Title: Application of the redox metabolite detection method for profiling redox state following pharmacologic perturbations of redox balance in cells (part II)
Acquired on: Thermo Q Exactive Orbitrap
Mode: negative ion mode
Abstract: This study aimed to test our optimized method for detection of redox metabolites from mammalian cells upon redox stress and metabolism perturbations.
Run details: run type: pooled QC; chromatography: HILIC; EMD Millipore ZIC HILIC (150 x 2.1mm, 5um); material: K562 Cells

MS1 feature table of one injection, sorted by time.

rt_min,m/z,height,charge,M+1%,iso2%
11.59,184.986,5.7e4,-,-,-
11.59,278.891,5.5e4,-,-,-
11.59,282.907,5.3e4,-,-,-
11.59,216.935,5.1e4,-,-,-
11.59,188.955,4.6e4,-,-,-
11.59,294.135,3.8e4,-,-,-
11.59,346.846,3.7e4,-,-,-
11.59,118.999,3.6e4,-,-,-
11.59,254.876,3.5e4,-,-,-
11.59,294.904,3.5e4,-,-,-
11.59,294.868,2.9e4,-,-,-
11.59,194.940,2.7e4,-,-,-
11.62,280.874,6.2e4,-,-,-
11.62,210.918,2.8e4,-,-,-
11.66,264.908,6.6e4,-,-,-
11.66,103.040,2.6e4,-,-,-
11.66,173.082,2.5e4,-,-,-
11.66,346.878,2.4e4,-,-,-
11.66,146.046,2.2e4,-,-,-
11.68,326.188,3.5e4,-,-,-
11.70,228.932,1.1e5,-,-,-
11.70,206.047,3.5e4,-,-,-
11.70,178.940,2.6e4,-,-,-
11.70,248.928,2.2e4,-,-,-
11.73,169.087,3.1e4,-,-,-
11.73,177.943,2.6e4,-,-,-
11.73,234.933,2.4e4,-,-,-
11.77,136.950,1.2e5,-,-,-
11.77,246.930,1.1e5,-,-,-
11.77,199.970,8.0e4,-,-,-
11.77,166.975,4.7e4,-,-,-
11.77,262.908,4.3e4,-,-,-
11.77,238.949,3.7e4,-,-,-
11.77,211.134,2.2e4,-,-,-
11.77,199.098,2.2e4,-,-,-
11.77,180.952,2.2e4,-,-,-
11.80,312.902,4.0e4,-,-,-
11.80,328.880,3.4e4,-,-,-
11.82,633.131,5.6e4,1,21,-
11.84,88.988,9.3e4,-,-,-
11.84,613.145,3.1e4,-,-,-
11.84,263.977,2.6e4,-,-,-
11.84,182.956,2.5e4,-,-,-
11.84,655.111,2.2e4,-,-,-
11.84,370.861,2.1e4,-,-,-
11.86,305.069,7.2e4,2,39,-
11.86,612.151,5.6e4,-,-,-
11.86,254.919,2.2e4,-,-,-
11.88,588.077,4.6e4,1,10,-
11.88,277.145,2.5e4,-,-,-
11.88,274.925,2.2e4,-,-,-
11.91,172.977,3.7e4,-,-,-
11.95,88.988,1.9e5,-,-,-
11.95,261.073,5.7e4,-,-,-
11.95,137.036,4.2e4,-,-,-
11.95,206.938,3.4e4,-,-,-
11.95,154.948,3.3e4,-,-,-
11.95,120.972,3.2e4,-,-,-
11.95,322.899,2.5e4,-,-,-
11.95,219.969,2.3e4,-,-,-
11.95,201.114,2.1e4,-,-,-
11.99,247.057,3.4e4,-,-,-
12.02,238.889,2.8e4,-,-,-
12.02,298.872,2.2e4,-,-,-
12.02,328.926,2.1e4,-,-,-
12.04,282.897,2.6e4,-,-,-
12.06,154.015,6.3e4,-,-,-
12.06,313.004,4.8e4,-,-,-
12.06,297.153,4.5e4,-,-,-
12.06,258.882,4.4e4,-,-,-
12.06,254.866,3.7e4,-,-,-
12.06,127.077,3.6e4,-,-,-
12.06,294.859,2.6e4,-,-,-
12.06,227.072,2.4e4,-,-,-
12.06,341.052,2.4e4,-,-,-
12.06,143.035,2.4e4,-,-,-
12.06,111.045,2.3e4,-,-,-
12.08,268.997,2.5e4,-,-,-
12.10,336.859,1.7e5,-,-,-
12.10,272.992,1.1e5,-,-,-
12.10,288.987,9.4e4,-,-,-
12.10,290.968,7.9e4,-,-,-
12.10,242.904,7.5e4,-,-,-
12.10,238.879,7.1e4,-,-,-
12.10,492.933,5.8e4,-,-,-
12.10,270.926,5.1e4,-,-,-
12.10,314.865,4.8e4,-,-,-
12.10,308.048,4.4e4,-,-,-
12.10,330.842,3.9e4,-,-,-
12.10,380.822,3.5e4,-,-,-
12.10,118.999,3.2e4,-,-,-
12.10,330.892,3.1e4,-,-,-
12.10,352.834,3.0e4,-,-,-
12.10,294.849,2.9e4,-,-,-
12.10,314.875,2.8e4,-,-,-
12.10,210.908,2.6e4,-,-,-
12.10,220.891,2.4e4,-,-,-
12.10,116.929,2.2e4,-,-,-
12.10,254.912,2.2e4,-,-,-
12.12,252.915,1.4e5,-,-,-
12.12,456.806,3.7e4,-,-,-
12.12,352.824,2.3e4,-,-,-
12.13,158.935,2.3e5,-,-,-
12.13,98.956,1.9e5,-,-,-
12.13,138.971,1.6e5,-,-,-
12.13,136.940,1.5e5,-,-,-
12.13,216.919,1.4e5,-,-,-
12.13,209.030,1.4e5,-,-,-
12.13,238.892,1.2e5,-,-,-
12.13,152.918,1.0e5,-,-,-
12.13,218.905,9.4e4,-,-,-
12.13,260.873,7.4e4,-,-,-
12.13,358.840,7.0e4,-,-,-
12.13,232.875,5.1e4,-,-,-
12.13,278.872,4.8e4,-,-,-
12.13,254.857,4.7e4,-,-,-
12.13,232.884,4.6e4,-,-,-
12.13,442.018,4.2e4,-,-,-
12.13,137.941,4.1e4,-,-,-
12.13,98.964,3.2e4,-,-,-
12.13,358.829,3.1e4,-,-,-
12.13,336.847,3.1e4,-,-,-
12.13,300.866,3.0e4,-,-,-
12.13,358.851,3.0e4,-,-,-
12.13,338.854,2.8e4,-,-,-
12.13,156.940,2.8e4,-,-,-
12.13,348.903,2.5e4,-,-,-
12.13,277.919,2.4e4,-,-,-
12.13,434.824,2.4e4,-,-,-
12.13,121.066,2.3e4,-,-,-
12.13,372.972,2.2e4,-,-,-
12.15,336.869,6.9e4,-,-,-
12.17,111.009,1.8e5,-,-,-
12.17,224.907,1.3e5,-,-,-
12.17,176.933,1.0e5,-,-,-
12.17,192.910,9.7e4,-,-,-
12.17,238.901,7.1e4,-,-,-
12.17,260.883,4.9e4,-,-,-
12.17,278.881,4.5e4,-,-,-
12.17,264.899,3.2e4,-,-,-
12.17,134.916,2.8e4,-,-,-
12.17,181.992,2.6e4,-,-,-
12.17,174.041,2.6e4,-,-,-
12.17,189.041,2.5e4,-,-,-
12.17,309.102,2.3e4,-,-,-
12.17,252.961,2.2e4,-,-,-
12.21,251.962,1.6e5,2,21,-
12.21,402.996,4.7e4,-,-,-
12.21,186.005,4.5e4,-,-,-
12.21,520.909,3.3e4,-,-,-
12.21,142.015,3.2e4,-,-,-
12.21,275.018,3.2e4,-,-,-
12.21,207.103,2.2e4,-,-,-
12.24,216.981,9.9e4,-,-,-
12.24,548.894,3.4e4,-,-,-
12.26,526.912,9.4e4,1,33,-
12.26,624.889,3.2e4,-,-,-
12.28,111.020,8.8e4,-,-,-
12.28,172.977,3.7e4,-,-,-
12.28,75.995,3.0e4,-,-,-
12.28,323.029,2.9e4,-,-,-
12.28,105.936,2.6e4,-,-,-
12.32,197.977,4.9e4,-,-,-
12.35,294.135,4.1e4,-,-,-
12.35,248.974,3.5e4,-,-,-
12.35,392.904,2.8e4,-,-,-
12.35,116.080,2.8e4,-,-,-
12.35,256.891,2.6e4,-,-,-
12.35,196.929,2.4e4,-,-,-
12.35,198.918,2.3e4,-,-,-
12.37,346.846,2.5e4,-,-,-
12.39,604.071,4.0e4,-,-,-
12.39,282.907,4.0e4,-,-,-
12.39,91.040,3.0e4,-,-,-
12.39,232.900,2.4e4,-,-,-
12.39,142.963,2.4e4,-,-,-
12.39,168.013,2.3e4,-,-,-
12.43,188.955,4.1e4,-,-,-
12.43,154.948,3.8e4,-,-,-
12.43,169.087,3.4e4,-,-,-
12.43,216.935,3.0e4,-,-,-
12.43,220.900,2.8e4,-,-,-
12.43,88.040,2.8e4,-,-,-
12.43,199.098,2.4e4,-,-,-
12.45,312.902,3.3e4,-,-,-
12.46,158.944,1.2e5,-,-,-
12.46,258.892,5.4e4,-,-,-
12.46,264.908,4.5e4,-,-,-
12.46,280.874,4.5e4,-,-,-
12.46,207.139,3.4e4,-,-,-
12.46,312.011,2.5e4,-,-,-
12.46,167.058,2.5e4,-,-,-
12.46,154.960,2.3e4,-,-,-
12.46,334.896,2.2e4,-,-,-
12.46,123.056,2.1e4,-,-,-
12.50,251.470,8.6e4,-,-,-
12.50,312.173,3.9e4,-,-,-
12.50,118.041,3.7e4,-,-,-
12.50,265.164,2.7e4,-,-,-
12.53,131.083,1.7e5,-,-,-
